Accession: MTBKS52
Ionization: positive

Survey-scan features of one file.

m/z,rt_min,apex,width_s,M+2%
114.015,14.06,9.1e0,5,-
169.979,14.06,3.0e0,3,-
165.991,14.09,2.3e1,6,-
158.966,14.10,1.8e1,3,-
505.261,14.10,1.0e1,4,-
352.324,14.11,1.5e1,3,-
112.520,14.11,3.7e1,31,-
746.554,14.11,1.2e1,8,-
140.963,14.11,9.3e0,5,-
101.072,14.12,2.5e1,9,-
142.998,14.12,2.2e1,5,-
138.987,14.12,9.5e0,5,-
552.576,14.12,8.1e0,5,-
537.200,14.12,6.1e0,4,-
101.972,14.13,6.1e0,4,-
110.521,14.13,5.1e0,3,-
111.866,14.13,4.1e0,4,-
186.987,14.14,3.2e1,6,-
506.494,14.14,4.1e0,5,-
144.980,14.15,1.2e1,5,-
125.972,14.15,9.1e0,6,-
130.968,14.15,3.4e0,5,-
102.131,14.16,9.1e0,3,-
100.963,14.18,9.1e0,8,-
147.948,14.18,6.8e0,3,-
282.913,14.18,4.1e0,3,-
128.966,14.19,7.7e0,5,-
526.442,14.21,9.1e0,7,-
608.593,14.21,5.1e0,6,-
542.207,14.21,4.1e0,4,-
271.100,14.22,1.2e1,4,-
466.273,14.22,3.2e1,7,-
564.572,14.22,7.1e0,6,-
506.266,14.22,7.1e0,7,-
101.072,14.23,1.9e1,12,-
100.010,14.23,1.7e1,5,-
614.485,14.23,1.2e1,3,-
443.349,14.23,9.1e0,5,-
284.916,14.24,1.9e1,4,-
487.357,14.24,1.2e1,3,-
702.567,14.24,9.1e0,5,-
126.968,14.24,5.1e0,4,-
182.969,14.25,3.7e1,10,-
482.418,14.26,1.0e1,4,-
571.484,14.26,9.1e0,3,-
539.198,14.27,3.6e1,11,-
540.555,14.27,5.1e0,4,-
538.554,14.27,5.1e0,5,-
448.268,14.29,2.7e1,8,-
149.020,14.31,6.1e0,8,-
541.189,14.32,1.5e1,5,-
101.012,14.32,1.1e1,5,-
337.276,14.32,4.1e0,4,-
505.265,14.32,3.0e1,6,-
101.509,14.32,1.4e1,10,-
128.954,14.32,7.1e0,6,-
156.985,14.32,4.1e0,6,-
338.353,14.32,4.1e0,4,-
448.262,14.33,2.6e1,8,-
290.612,14.33,8.1e0,5,-
145.959,14.34,3.4e1,5,-
245.889,14.35,2.9e1,4,-
526.436,14.35,1.4e1,3,-
314.290,14.36,9.1e0,4,-
542.235,14.36,3.6e0,4,-
114.016,14.37,1.2e1,8,-
223.991,14.38,2.2e1,8,-
144.990,14.38,1.5e1,5,-
313.915,14.38,1.2e1,3,-
541.206,14.39,2.5e1,6,-
507.280,14.39,1.3e1,5,-
588.555,14.39,5.1e0,3,-
186.984,14.40,3.4e1,13,-
302.988,14.40,1.3e1,4,-
101.969,14.40,5.1e0,4,-
526.549,14.41,6.1e0,5,-
101.076,14.42,1.9e1,8,-
140.995,14.43,3.5e1,6,-
101.511,14.43,1.6e1,10,-
141.984,14.44,3.6e1,5,-
540.200,14.44,1.1e1,7,-
467.286,14.45,2.1e1,7,-
138.977,14.45,1.3e1,6,-
566.550,14.45,1.0e1,3,-
622.641,14.45,6.1e0,4,-
270.100,14.46,1.9e1,7,-
311.265,14.47,3.1e1,8,-
182.966,14.47,2.9e1,4,-
676.659,14.47,5.1e0,4,-
466.279,14.48,2.5e1,9,-
486.290,14.48,4.1e0,5,-
541.214,14.49,3.2e1,4,-
422.386,14.49,8.4e0,4,-
102.133,14.49,8.1e0,3,-
100.012,14.50,1.4e1,6,-
538.209,14.50,7.0e0,7,-
154.973,14.50,6.1e0,7,-
505.268,14.51,2.7e1,5,-
715.208,14.51,1.0e1,4,-
256.928,14.52,1.1e1,5,-
453.787,14.52,8.1e0,4,-
182.971,14.53,3.4e1,8,-
594.603,14.53,1.1e1,3,-
145.962,14.54,2.3e1,4,-
624.660,14.54,5.1e0,4,-
140.999,14.54,3.8e1,15,-
113.019,14.54,2.7e1,5,-
507.273,14.54,1.8e1,4,-
639.152,14.54,1.1e1,3,-
483.270,14.54,8.1e0,5,-
541.206,14.55,2.8e1,3,-
450.288,14.55,5.1e0,4,-
115.968,14.56,2.5e1,16,-
113.964,14.56,1.1e1,7,-
367.201,14.56,7.1e0,4,-
165.990,14.58,1.5e1,4,-
449.274,14.58,1.3e1,5,-
566.579,14.58,1.0e1,5,-
505.264,14.59,3.2e1,5,-
578.580,14.59,7.1e0,2,-
478.436,14.59,5.1e0,7,-
568.450,14.59,2.7e0,4,-
448.262,14.60,1.9e1,4,-
467.278,14.60,1.4e1,3,-
466.458,14.60,1.0e1,4,-
117.963,14.60,9.1e0,12,-
498.498,14.60,6.1e0,5,-
510.487,14.60,1.1e1,5,-
101.073,14.61,2.3e1,11,-
241.890,14.61,1.8e1,4,-
485.296,14.61,1.4e1,4,-
568.603,14.61,1.1e1,3,-
542.199,14.61,8.1e0,5,-
224.998,14.61,6.1e0,9,-
273.186,14.61,6.1e0,4,-
113.519,14.61,5.1e0,5,-
550.549,14.62,9.1e0,5,-
664.676,14.62,4.1e0,5,-
245.883,14.63,3.3e1,6,-
311.262,14.63,2.4e1,6,-
541.210,14.64,2.7e1,6,-
506.283,14.64,8.1e0,4,-
101.009,14.65,1.0e1,9,-
128.957,14.65,8.0e0,4,-
367.624,14.65,7.1e0,4,-
452.422,14.65,7.1e0,3,-
607.619,14.65,6.1e0,8,-
141.958,14.66,2.1e1,4,-
244.888,14.66,1.1e1,3,-
659.303,14.67,1.5e1,5,-
549.520,14.68,1.1e1,4,-
650.650,14.68,5.1e0,5,-
158.966,14.69,1.3e1,3,-
656.620,14.69,5.1e0,3,-
250.862,14.69,5.1e0,4,-
507.277,14.70,1.6e1,4,-
508.496,14.70,1.5e1,4,-
646.624,14.70,1.2e1,5,-
270.608,14.70,5.1e0,3,-
186.990,14.71,3.3e1,5,-
564.549,14.71,1.1e1,3,-
271.098,14.71,1.0e1,6,-
112.088,14.71,4.6e0,5,-
290.609,14.71,6.0e0,3,-
572.508,14.71,5.1e0,5,-
182.969,14.72,3.5e1,5,-
223.998,14.72,2.2e1,3,-
590.571,14.73,1.4e1,6,-
314.278,14.73,1.2e1,9,-
578.203,14.73,1.0e1,4,-
178.988,14.73,8.1e0,4,-
607.607,14.73,5.1e0,4,-
494.477,14.74,1.1e1,3,-
482.491,14.74,9.3e0,4,-
521.487,14.75,9.1e0,8,-
586.529,14.75,5.1e0,3,-
223.987,14.76,2.2e1,5,-
604.588,14.76,1.0e1,4,-
149.024,14.76,7.8e0,7,-
125.972,14.76,7.1e0,5,-
539.197,14.76,3.2e1,14,-
506.477,14.76,1.1e1,5,-
112.520,14.77,3.4e1,24,-
101.972,14.77,7.4e0,3,-
467.287,14.78,1.8e1,10,-
534.513,14.78,1.4e1,3,-
137.970,14.78,1.3e1,7,-
523.518,14.78,9.1e0,5,-
660.591,14.78,6.0e0,4,-
186.987,14.79,3.6e1,4,-
520.492,14.79,1.5e1,5,-
578.566,14.79,1.1e1,7,-
145.957,14.80,3.0e1,6,-
144.987,14.80,2.1e1,11,-
113.521,14.80,8.1e0,2,-
580.624,14.80,5.9e0,4,-
138.983,14.81,1.3e1,5,-
658.622,14.81,1.1e1,5,-
113.965,14.81,7.1e0,13,-
624.666,14.81,7.1e0,5,-
103.963,14.81,3.0e0,4,-
552.553,14.82,1.2e1,7,-
538.536,14.82,1.2e1,9,-
618.595,14.82,1.0e1,6,-
622.633,14.82,8.1e0,7,-
680.682,14.82,6.1e0,4,-
245.885,14.83,2.7e1,5,-
223.996,14.83,2.5e1,3,-
466.278,14.83,1.5e1,4,-
338.356,14.83,9.1e0,4,-
563.552,14.83,8.1e0,3,-
654.332,14.83,6.1e0,3,-
245.889,14.84,3.8e1,4,-
541.212,14.84,2.7e1,8,-
145.962,14.85,3.0e1,4,-
142.993,14.85,1.8e1,7,-
270.098,14.86,1.9e1,7,-
244.893,14.86,1.7e1,7,-
102.508,14.86,8.1e0,5,-
534.514,14.87,1.6e1,6,-
539.204,14.88,3.5e1,3,-
636.637,14.88,1.0e1,5,-
575.557,14.88,8.1e0,3,-
657.621,14.88,6.1e0,4,-
223.994,14.89,3.8e1,4,-
137.973,14.89,1.3e1,4,-
609.650,14.89,7.1e0,4,-
128.956,14.89,4.5e0,7,-
245.886,14.90,3.6e1,3,-
642.588,14.90,8.2e0,5,-
618.611,14.91,1.4e1,5,-
141.949,14.91,1.0e1,3,-
113.518,14.91,9.1e0,4,-
505.258,14.92,3.1e1,8,-
566.562,14.92,1.6e1,6,-
482.479,14.92,1.4e1,5,-
456.464,14.92,8.1e0,6,-
550.540,14.93,1.6e1,6,-
111.976,14.93,9.4e0,5,-
167.986,14.93,8.1e0,5,-
495.809,14.93,6.1e0,4,-
616.591,14.93,8.1e0,7,-
512.540,14.94,1.2e1,5,-
649.647,14.94,1.2e1,6,-
552.566,14.94,1.1e1,4,-
183.960,14.94,8.3e0,6,-
182.187,14.95,9.1e0,3,-
101.077,14.96,3.2e1,5,-
578.581,14.96,2.8e1,9,-
676.676,14.96,1.4e1,5,-
565.556,14.96,9.1e0,4,-
663.652,14.97,8.1e0,5,-
165.994,14.98,2.7e1,5,-
286.918,14.98,2.0e1,3,-
590.588,14.98,1.3e1,2,-
583.627,14.98,6.1e0,6,-
145.958,14.98,3.6e1,8,-
114.019,14.98,1.7e1,6,-
125.971,14.98,1.3e1,8,-
546.513,14.98,1.3e1,6,-
215.891,14.98,1.0e1,4,-
586.543,14.98,9.1e0,3,-
638.314,14.98,6.1e0,4,-
100.013,14.99,3.1e1,16,-
539.212,14.99,2.4e1,6,-
672.668,14.99,9.8e0,6,-
110.021,15.00,2.7e1,7,-
244.889,15.00,1.7e1,8,-
158.963,15.00,1.7e1,9,-
700.668,15.00,1.1e1,3,-
656.613,15.00,1.0e1,5,-
160.986,15.00,9.1e0,3,-
520.502,15.01,1.9e1,7,-
548.531,15.01,1.5e1,4,-
661.622,15.02,8.1e0,5,-
140.477,15.02,4.1e0,3,-
505.259,15.03,3.0e1,3,-
101.965,15.03,1.3e1,5,-
101.073,15.04,3.5e1,18,-
606.605,15.04,2.1e1,7,-
100.957,15.04,1.8e1,4,-
576.551,15.04,1.4e1,7,-
628.567,15.04,9.1e0,4,-
692.727,15.04,6.1e0,5,-
563.534,15.04,1.2e1,5,-
478.440,15.04,9.3e0,4,-
596.627,15.04,9.1e0,5,-
564.559,15.05,2.0e1,5,-
646.624,15.05,1.6e1,5,-
285.925,15.05,1.3e1,5,-
648.651,15.05,1.3e1,6,-
484.498,15.05,1.1e1,5,-
182.193,15.05,1.0e1,4,-
562.548,15.06,1.7e1,7,-
506.482,15.06,1.4e1,13,-
102.129,15.07,1.9e1,3,-
113.970,15.07,1.6e1,7,-
649.645,15.07,9.1e0,7,-
608.615,15.08,1.6e1,7,-
246.881,15.08,1.0e1,3,-
631.616,15.08,6.1e0,7,-
244.885,15.09,2.4e1,3,-
111.281,15.09,1.0e1,4,-
131.535,15.09,8.1e0,6,-
540.562,15.09,1.8e1,5,-
512.524,15.09,1.5e1,4,-
124.961,15.09,8.0e0,8,-
510.513,15.10,2.5e1,7,-
562.535,15.10,2.3e1,8,-
505.257,15.10,2.1e1,7,-
507.474,15.10,1.1e1,5,-
535.499,15.10,1.0e1,6,-
105.960,15.10,8.1e0,13,-
545.480,15.10,7.4e0,3,-
583.600,15.10,7.1e0,4,-
103.960,15.11,1.3e1,7,-
154.968,15.11,7.1e0,5,-
110.021,15.12,2.8e1,24,-
534.514,15.12,2.2e1,3,-
648.640,15.12,1.9e1,4,-
620.618,15.12,1.6e1,5,-
565.552,15.12,1.0e1,4,-
581.576,15.12,7.3e0,4,-
291.898,15.12,7.2e0,4,-
138.980,15.13,3.3e1,11,-
550.535,15.13,2.2e1,9,-
582.588,15.13,1.7e1,4,-
182.199,15.13,1.0e1,3,-
494.472,15.14,2.2e1,5,-
524.518,15.15,2.3e1,4,-
526.537,15.15,1.8e1,5,-
518.478,15.15,1.2e1,4,-
356.832,15.15,6.1e0,5,-
100.962,15.15,2.4e1,19,-
578.575,15.15,1.9e1,3,-
630.593,15.15,1.6e1,7,-
662.661,15.15,1.4e1,5,-
621.618,15.15,8.1e0,5,-
636.643,15.16,2.1e1,5,-
576.557,15.16,1.9e1,2,-
618.604,15.16,1.9e1,4,-
632.626,15.16,1.5e1,4,-
138.975,15.17,2.3e1,4,-
102.130,15.17,1.5e1,6,-
101.013,15.18,3.3e1,15,-
256.919,15.18,2.3e1,5,-
580.575,15.18,2.2e1,6,-
188.979,15.18,1.1e1,4,-
507.274,15.19,3.2e1,10,-
142.995,15.19,3.1e1,5,-
141.959,15.19,2.7e1,4,-
534.503,15.19,2.1e1,4,-
508.507,15.19,2.0e1,5,-
541.214,15.19,1.6e1,4,-
511.506,15.19,1.1e1,4,-
676.680,15.19,1.0e1,3,-
109.522,15.19,9.2e0,6,-
146.985,15.20,2.6e1,5,-
548.522,15.20,2.2e1,10,-
156.991,15.20,2.2e1,10,-
644.616,15.20,1.6e1,5,-
611.649,15.20,9.1e0,4,-
454.442,15.20,7.1e0,5,-
650.649,15.20,2.1e1,5,-
567.566,15.20,1.1e1,5,-
498.513,15.21,1.5e1,7,-
526.549,15.21,1.4e1,4,-
102.510,15.21,1.2e1,16,-
510.506,15.22,2.2e1,5,-
575.551,15.22,1.0e1,6,-
626.676,15.22,9.1e0,4,-
518.483,15.23,1.3e1,4,-
507.282,15.24,3.5e1,8,-
606.597,15.24,2.0e1,6,-
504.458,15.24,1.0e1,8,-
513.517,15.24,6.1e0,5,-
524.521,15.25,2.9e1,3,-
566.572,15.25,2.7e1,10,-
138.983,15.26,3.6e1,5,-
578.573,15.26,2.3e1,3,-
588.549,15.26,1.7e1,4,-
642.590,15.26,1.3e1,3,-
654.588,15.26,8.1e0,4,-
101.011,15.26,3.0e1,23,-
182.196,15.26,1.5e1,4,-
241.896,15.27,1.9e1,3,-
674.657,15.27,1.5e1,6,-
111.283,15.27,1.2e1,6,-
536.528,15.28,2.4e1,4,-
564.564,15.28,2.3e1,4,-
609.612,15.28,1.5e1,5,-
577.555,15.28,1.3e1,4,-
651.653,15.29,1.4e1,4,-
645.626,15.29,1.1e1,8,-
635.649,15.29,1.0e1,4,-
499.516,15.29,8.1e0,5,-
546.508,15.30,2.0e1,4,-
117.967,15.30,2.0e1,3,-
593.271,15.30,1.7e1,5,-
568.195,15.30,1.6e1,3,-
